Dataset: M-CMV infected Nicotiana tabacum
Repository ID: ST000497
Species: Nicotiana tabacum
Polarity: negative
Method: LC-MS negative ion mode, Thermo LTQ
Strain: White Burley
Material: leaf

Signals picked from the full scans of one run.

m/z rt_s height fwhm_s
813.4 339 2.0e3 2
425.4 339 1.6e3 2
801.3 339 1.2e3 3
623.9 339 1.1e3 6
948.8 339 1.1e3 3
407.3 339 5.0e3 9
464.7 339 4.8e3 4
537.5 339 2.7e3 5
421.3 339 2.7e3 3
463.5 339 2.6e3 5
563.7 339 2.4e3 9
615.5 339 2.0e3 4
587.7 339 1.9e3 3
625.2 339 1.8e3 4
480.6 339 1.8e3 4
679.7 339 1.8e3 7
206.2 339 1.2e3 4
666.0 339 1.1e3 3
727.6 339 4.8e3 2
968.8 339 3.0e3 6
416.3 339 2.8e3 13
657.0 339 2.8e3 7
369.6 339 2.6e3 3
315.4 339 1.6e3 4
693.6 339 1.5e3 6
381.4 340 5.1e3 5
976.9 340 2.5e3 3
545.5 340 9.7e2 3
979.0 340 3.3e3 2
978.1 340 3.3e3 6
291.4 340 3.1e3 3
182.2 340 3.0e3 5
778.5 340 2.7e3 19
780.6 340 2.3e3 4
371.1 340 1.8e3 3
947.1 340 1.5e3 4
970.9 341 3.7e3 3
951.6 341 3.3e3 8
307.4 341 3.2e3 2
974.0 341 1.5e3 3
